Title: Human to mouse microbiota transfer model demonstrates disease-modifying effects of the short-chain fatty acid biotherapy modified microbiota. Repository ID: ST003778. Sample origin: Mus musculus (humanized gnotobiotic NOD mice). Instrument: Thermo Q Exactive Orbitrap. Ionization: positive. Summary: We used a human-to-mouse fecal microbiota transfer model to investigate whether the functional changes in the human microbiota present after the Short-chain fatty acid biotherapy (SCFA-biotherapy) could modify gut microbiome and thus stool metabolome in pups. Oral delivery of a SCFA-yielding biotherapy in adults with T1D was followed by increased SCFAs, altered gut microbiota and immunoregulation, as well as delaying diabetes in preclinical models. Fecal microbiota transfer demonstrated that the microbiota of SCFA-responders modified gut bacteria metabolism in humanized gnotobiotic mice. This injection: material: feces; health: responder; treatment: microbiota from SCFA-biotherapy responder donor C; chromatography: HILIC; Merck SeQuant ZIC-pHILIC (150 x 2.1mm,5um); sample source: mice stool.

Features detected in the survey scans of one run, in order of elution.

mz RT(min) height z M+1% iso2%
285.1202 15.06 4.6e6 - - -
236.1245 15.06 2.2e6 - - -
264.1086 15.06 1.6e6 - - -
148.0736 15.06 1.1e6 - - -
142.0502 15.06 1.1e6 - - -
273.1868 15.06 8.8e5 - - -
240.1348 15.08 3.0e6 - - -
332.1819 15.08 1.6e6 - - -
369.2136 15.08 1.2e6 - - -
319.1627 15.08 1.0e6 - - -
373.1729 15.09 1.4e6 - - -
345.1795 15.09 9.4e5 - - -
386.1476 15.09 9.1e5 - - -
228.0516 15.11 1.1e6 - - -
293.1348 15.11 9.5e5 - - -
262.1403 15.12 5.1e6 - - -
241.0823 15.12 1.9e6 - - -
285.1439 15.12 1.6e6 - - -
398.2040 15.12 1.5e6 - - -
147.0859 15.12 1.4e6 - - -
416.2144 15.14 1.4e6 - - -
335.0953 15.14 9.7e5 - - -
533.2938 15.14 9.0e5 - - -
120.0658 15.17 4.3e6 - - -
342.1258 15.17 2.3e6 - - -
375.1876 15.17 9.5e5 - - -
406.1319 15.18 2.7e6 - - -
334.1608 15.18 2.3e6 - - -
376.1839 15.18 1.0e6 - - -
425.2404 15.20 1.6e6 - - -
186.0879 15.20 9.4e5 - - -
384.1506 15.21 4.2e6 - - -
244.2024 15.21 2.1e6 - - -
358.1013 15.21 1.3e6 - - -
313.1396 15.21 9.9e5 - - -
139.0556 15.23 1.9e6 - - -
323.1324 15.23 1.6e6 - - -
88.0394 15.23 9.6e5 - - -
335.1630 15.23 8.9e5 - - -
116.0344 15.26 1.5e6 - - -
359.1569 15.26 1.3e6 - - -
371.2294 15.27 2.6e6 - - -
245.1137 15.27 2.0e6 - - -
219.0980 15.27 1.5e6 - - -
354.2028 15.27 1.4e6 - - -
268.0931 15.27 9.4e5 - - -
502.2351 15.27 9.0e5 - - -
118.0707 15.29 3.3e6 - - -
307.1502 15.29 3.3e6 - - -
117.0661 15.29 9.0e5 - - -
118.0739 15.31 4.4e6 - - -
118.0996 15.31 4.3e6 - - -
118.0763 15.31 3.8e6 - - -
174.0878 15.31 3.5e6 - - -
339.1069 15.31 1.9e6 - - -
118.0665 15.31 1.1e6 - - -
266.0876 15.34 4.1e6 - - -
336.0483 15.34 3.2e6 - - -
501.2303 15.34 3.1e6 - - -
248.0593 15.34 1.9e6 - - -
275.1359 15.34 1.5e6 - - -
315.1785 15.34 1.3e6 - - -
289.1515 15.34 1.2e6 - - -
232.0457 15.35 1.7e6 - - -
386.2036 15.35 1.4e6 - - -
570.4232 15.35 1.0e6 - - -
405.1721 15.35 9.6e5 - - -
296.1610 15.37 1.5e6 - - -
118.0778 15.38 5.0e6 - - -
118.0934 15.38 5.0e6 - - -
118.1189 15.38 1.9e6 - - -
298.1501 15.38 1.3e6 - - -
244.1295 15.38 1.1e6 - - -
128.0181 15.40 1.9e6 - - -
123.0556 15.40 1.0e6 - - -
285.1571 15.40 8.8e5 - - -
118.0794 15.41 4.7e6 - - -
330.1400 15.41 4.4e6 - - -
118.0727 15.41 4.1e6 - - -
118.1025 15.41 4.0e6 - - -
119.0837 15.41 2.5e6 - - -
430.1927 15.41 1.4e6 - - -
139.0685 15.41 1.4e6 - - -
325.0435 15.41 1.3e6 - - -
212.1216 15.43 1.8e6 2 30 -
310.1767 15.43 1.6e6 - - -
460.2030 15.43 1.5e6 - - -
97.0286 15.43 1.3e6 - - -
344.2546 15.43 1.1e6 - - -
130.1592 15.44 2.1e6 - - -
205.0824 15.44 1.6e6 - - -
447.2095 15.44 1.3e6 - - -
327.1550 15.44 1.2e6 - - -
254.1507 15.44 1.2e6 - - -
345.1653 15.46 4.1e6 - - -
145.0498 15.46 3.1e6 - - -
199.1013 15.46 2.6e6 - - -
331.1464 15.46 1.0e6 - - -
469.2034 15.46 9.5e5 - - -
118.0548 15.47 1.2e6 - - -
203.1145 15.49 3.5e6 - - -
238.0456 15.49 2.1e6 - - -
148.0041 15.49 1.9e6 - - -
415.1465 15.50 2.6e6 1 25 -
291.1552 15.50 1.8e6 - - -
260.0543 15.50 1.3e6 - - -
227.1143 15.50 1.3e6 - - -
143.0488 15.50 1.0e6 - - -
320.0947 15.50 9.2e5 - - -
180.0872 15.52 4.8e6 1 8 -
351.1766 15.52 2.8e6 - - -
277.1399 15.52 1.5e6 - - -
162.0876 15.52 1.3e6 - - -
406.2192 15.52 1.1e6 - - -
247.1657 15.52 9.5e5 - - -
85.0285 15.52 9.1e5 - - -
422.1065 15.53 3.1e6 - - -
318.1303 15.53 2.3e6 - - -
127.0392 15.53 1.7e6 - - -
224.0670 15.53 1.5e6 - - -
401.0612 15.53 1.5e6 - - -
110.0602 15.53 1.5e6 - - -
373.1600 15.53 1.3e6 - - -
262.1037 15.53 9.2e5 - - -
129.0549 15.55 2.9e6 - - -
283.1409 15.55 1.7e6 - - -
274.0923 15.55 1.3e6 - - -
263.1244 15.55 1.1e6 - - -
419.2131 15.55 8.8e5 - - -
254.0194 15.56 1.7e6 - - -
205.1188 15.56 1.5e6 - - -
111.0442 15.56 1.2e6 - - -
403.1350 15.58 3.2e6 1 19 -
288.1389 15.58 1.0e6 - - -
342.1400 15.58 1.0e6 - - -
252.1084 15.59 1.9e6 - - -
184.0281 15.59 1.6e6 - - -
497.3035 15.61 2.4e6 - - -
186.0748 15.61 9.8e5 - - -
257.1249 15.61 9.7e5 - - -
336.1406 15.62 5.2e6 1 14 -
285.1447 15.62 1.8e6 - - -
288.1196 15.62 1.4e6 - - -
452.2148 15.62 1.3e6 - - -
299.1605 15.62 1.2e6 - - -
333.1781 15.62 1.1e6 - - -
375.1176 15.62 1.1e6 - - -
318.1666 15.62 9.1e5 - - -
185.0773 15.62 8.8e5 - - -
337.1610 15.64 4.0e6 1 19 -
319.1489 15.64 1.8e6 - - -
330.2028 15.64 1.6e6 - - -
281.1226 15.66 1.6e6 - - -
310.1139 15.66 1.4e6 - - -
316.1876 15.66 9.3e5 - - -
374.0962 15.67 1.6e6 - - -
195.0295 15.69 1.7e6 - - -
264.6191 15.69 1.7e6 - - -
231.0981 15.69 1.3e6 - - -
366.1096 15.69 9.3e5 - - -
246.1090 15.70 2.8e6 - - -
150.0765 15.70 1.8e6 - - -
241.1189 15.70 1.5e6 - - -
434.2213 15.70 1.1e6 - - -
445.1933 15.72 2.3e6 1 37 -
348.0710 15.72 1.5e6 - - -
290.0878 15.73 1.4e6 - - -
360.1757 15.75 2.0e6 - - -
269.1864 15.76 2.7e6 - - -
117.0549 15.76 1.7e6 - - -
324.1295 15.76 1.6e6 - - -
342.1664 15.78 1.5e6 - - -
389.1180 15.78 1.1e6 - - -
398.1329 15.81 2.1e6 - - -
367.1141 15.82 2.6e6 - - -
244.1661 15.82 1.5e6 - - -
242.1251 15.82 1.2e6 - - -
365.1060 15.84 5.0e6 - - -
399.1452 15.84 3.9e6 - - -
198.0856 15.84 2.1e6 - - -
317.1461 15.85 5.0e6 - - -
323.1454 15.85 2.7e6 - - -
225.1238 15.88 1.5e6 - - -
296.1611 15.88 1.4e6 - - -
305.1472 15.88 1.1e6 - - -
370.1733 15.90 2.3e6 - - -
344.1574 15.90 1.3e6 - - -
113.0711 15.90 1.2e6 - - -
493.1959 15.90 9.9e5 - - -
209.1403 15.92 1.6e6 - - -
127.0687 15.93 3.2e6 - - -
330.1188 15.93 1.9e6 - - -
339.1557 15.93 1.1e6 - - -
298.1038 15.95 2.7e6 - - -
114.1028 15.95 9.1e5 - - -
472.2087 15.96 1.3e6 1 36 -
429.2462 15.96 9.0e5 - - -
246.1566 15.98 2.1e6 - - -
324.1921 15.98 1.4e6 - - -
261.1200 15.98 1.1e6 - - -
266.1869 15.98 9.8e5 - - -
261.1564 15.99 1.7e6 - - -
176.1286 15.99 9.7e5 - - -
267.1346 16.01 1.0e6 - - -
110.0571 16.01 1.0e6 - - -
304.1703 16.02 4.2e6 1 26 -
218.1505 16.02 2.1e6 - - -
351.0693 16.04 2.3e6 - - -
325.1137 16.04 1.6e6 - - -
492.1935 16.05 4.5e6 - - -
313.1516 16.05 8.9e5 1 27 -
375.1761 16.07 3.3e6 1 29 -
513.1227 16.07 2.5e6 - - -
310.1768 16.07 2.4e6 1 18 -
286.1519 16.07 1.4e6 - - -
307.0963 16.10 2.4e6 1 19 -
334.1614 16.10 1.4e6 - - -
319.1623 16.12 3.0e6 1 20 -
270.1008 16.12 1.7e6 1 19 -
271.1290 16.12 1.6e6 - - -
233.1502 16.12 1.3e6 - - -
283.1409 16.12 9.0e5 - - -
257.1503 16.13 2.7e6 1 12 -
427.2450 16.13 2.0e6 1 27 -
234.0437 16.13 1.1e6 - - -
260.0770 16.13 8.8e5 - - -
383.0789 16.18 2.7e6 - - -
291.1548 16.18 1.5e6 - - -
272.1355 16.18 9.6e5 - - -
407.2296 16.19 3.1e6 1 24 -
94.9298 16.19 2.6e6 - - -
261.1449 16.19 1.6e6 - - -
269.1365 16.19 1.4e6 - - -
329.1711 16.21 4.4e6 1 23 -
171.1497 16.22 1.7e6 - - -
304.1875 16.24 2.0e6 1 17 -
220.0823 16.24 1.1e6 - - -
345.1067 16.24 1.1e6 - - -
511.2928 16.24 9.8e5 - - -
326.0496 16.25 4.3e6 1 16 -
192.1389 16.25 1.1e6 - - -
343.1618 16.25 1.0e6 - - -
382.0834 16.29 4.2e6 - - -
404.2148 16.32 1.7e6 - - -
271.1409 16.33 2.9e6 2 23 -
94.9297 16.36 4.1e6 - - -
197.0985 16.36 9.6e5 - - -
264.0720 16.38 2.6e6 1 14 -
327.1069 16.41 5.0e6 1 17 -
302.0278 16.41 9.9e5 - - -
282.1936 16.42 9.7e5 - - -
168.0297 16.44 4.4e6 - - -
267.1344 16.44 1.3e6 1 17 -
421.2452 16.44 1.2e6 - - -
355.1018 16.44 9.3e5 - - -
317.1462 16.46 3.4e6 - - -
262.1402 16.46 2.6e6 - - -
246.1274 16.46 1.3e6 - - -
378.1874 16.49 2.5e6 1 24 -
278.0877 16.49 1.4e6 1 17 -
262.0499 16.49 9.0e5 - - -
329.0982 16.50 2.6e6 - - -
377.1553 16.52 1.0e6 1 24 -
185.0563 16.52 9.5e5 - - -
531.2681 16.55 1.8e6 1 34 -
263.1607 16.56 4.8e6 1 12 -
148.0972 16.56 2.9e6 - - -
466.2150 16.56 1.4e6 - - -
301.1166 16.56 1.1e6 - - -
305.1466 16.59 1.2e6 - - -
292.1031 16.59 1.2e6 1 16 -
253.1187 16.59 1.1e6 - - -
246.1090 16.61 1.5e6 - - -
335.1009 16.61 1.3e6 - - -
367.2057 16.64 1.3e6 - - -
372.1145 16.64 8.7e5 - - -
160.9018 16.70 4.3e6 - - -
393.2140 16.70 2.5e6 1 23 -
178.8739 16.73 1.7e6 - - -
545.1341 16.78 1.3e6 - - -
194.8776 16.78 9.9e5 - - -
132.1022 16.81 1.5e6 - - -
146.1655 16.81 9.3e5 - - -
307.2496 16.82 1.6e6 - - -
310.1768 16.82 1.2e6 - - -
347.1225 16.82 9.4e5 1 25 -
257.0905 16.84 1.0e6 - - -
337.1727 16.85 1.6e6 - - -
247.1046 16.85 1.4e6 - - -
219.1345 16.87 4.6e6 1 10 -
285.0966 16.87 1.3e6 - - -
96.9279 16.87 9.9e5 - - -
523.2073 16.88 3.6e6 1 26 -
527.1598 16.88 1.6e6 1 21 -
717.4680 16.88 1.5e6 - - -
546.2034 16.88 1.2e6 - - -
258.1452 16.88 1.1e6 - - -
232.1411 16.92 1.7e6 - - -
248.1443 16.93 1.8e6 - - -
372.1919 16.93 9.3e5 - - -
191.1396 16.95 1.7e6 - - -
302.1716 16.95 1.6e6 - - -
218.0431 16.95 1.3e6 - - -
205.1190 16.96 1.1e6 - - -
94.9297 16.98 4.4e6 - - -
563.2304 16.98 1.5e6 - - -
287.1011 16.98 1.5e6 - - -
249.1451 16.99 4.8e6 1 13 -
437.2403 16.99 1.7e6 - - -
227.1143 16.99 1.5e6 - - -
309.0868 17.02 1.4e6 - - -
366.1395 17.02 1.3e6 - - -
287.1429 17.04 1.0e6 - - -
654.2461 17.05 4.9e6 - - -
399.2247 17.05 3.9e6 1 23 -
675.1748 17.05 2.4e6 - - -
233.1502 17.05 1.3e6 - - -
364.1009 17.05 1.3e6 - - -
420.1979 17.05 1.1e6 - - -
319.1109 17.05 1.1e6 - - -
273.1575 17.05 1.0e6 - - -
395.0736 17.07 4.6e6 1 13 -
319.1313 17.07 2.3e6 - - -
705.1853 17.07 2.1e6 - - -
186.6183 17.07 8.8e5 - - -
265.1301 17.08 4.7e6 1 16 -
255.1708 17.08 4.0e6 1 19 -
491.3005 17.08 2.1e6 1 37 -
675.2694 17.08 1.4e6 - - -
362.1681 17.08 1.3e6 - - -
272.6587 17.08 1.2e6 - - -
319.2007 17.10 2.2e6 - - -
327.1477 17.10 2.1e6 - - -
655.2489 17.10 1.4e6 1 34 -
379.1001 17.11 2.1e6 - - -
97.9915 17.11 2.0e6 - - -
279.1558 17.11 1.7e6 - - -
449.2402 17.11 1.6e6 - - -
326.1455 17.11 9.0e5 - - -
218.1253 17.13 1.4e6 - - -
837.2269 17.13 9.4e5 - - -
637.3158 17.14 3.7e6 1 40 -
452.2252 17.14 2.1e6 - - -
685.2590 17.14 1.6e6 - - -
363.1515 17.14 1.2e6 - - -
293.1714 17.17 2.1e6 - - -
394.1938 17.17 1.6e6 - - -
335.1567 17.19 2.0e6 1 18 -
391.1834 17.19 1.6e6 - - -
816.2988 17.20 2.6e6 1 50 -
374.1197 17.20 1.6e6 - - -
390.1995 17.20 1.2e6 - - -
97.9914 17.22 1.8e6 - - -
391.1474 17.22 1.2e6 - - -
684.2561 17.23 4.9e6 - - -
387.1625 17.23 1.7e6 1 18 -
272.1360 17.23 1.2e6 1 22 -
544.3103 17.23 1.1e6 - - -
402.1627 17.23 1.0e6 - - -
146.1543 17.28 4.2e6 - - -
222.1088 17.28 2.3e6 - - -
176.1035 17.31 9.4e5 - - -
347.1228 17.33 1.3e6 1 21 -
344.1567 17.34 2.8e6 - - -
365.1671 17.34 1.4e6 - - -
978.3520 17.36 1.5e6 - - -
846.3090 17.37 1.6e6 - - -
204.0510 17.39 1.8e6 - - -
422.1708 17.42 3.4e6 1 21 -
160.0973 17.42 2.3e6 - - -
463.2038 17.42 1.3e6 - - -
400.2079 17.47 2.3e6 - - -
330.0938 17.48 3.8e6 1 13 -
357.1656 17.50 3.2e6 - - -
386.1913 17.50 1.2e6 1 32 -
277.1759 17.50 1.2e6 - - -
299.1723 17.51 1.4e6 - - -
317.1463 17.51 1.0e6 - - -
200.0561 17.51 8.8e5 - - -
180.0872 17.53 4.3e6 - - -
383.1237 17.53 2.0e6 - - -
144.9278 17.53 8.8e5 - - -
178.1078 17.54 1.0e6 - - -
181.1340 17.54 1.0e6 - - -
277.1040 17.56 1.5e6 - - -
160.0761 17.58 1.2e6 - - -
404.2149 17.62 1.8e6 - - -
291.1554 17.65 2.9e6 - - -
263.1606 17.68 5.1e6 - - -
205.1190 17.68 2.3e6 - - -
267.1571 17.68 1.7e6 - - -
335.1571 17.72 1.7e6 1 19 -
138.1029 17.78 2.0e6 - - -
260.0536 17.81 1.8e6 - - -
391.1831 17.83 1.7e6 - - -
262.1405 17.83 1.2e6 - - -
307.1619 17.87 2.7e6 1 19 -
248.0770 17.87 1.3e6 - - -
379.1828 17.87 1.0e6 - - -
148.1133 17.89 1.4e6 - - -
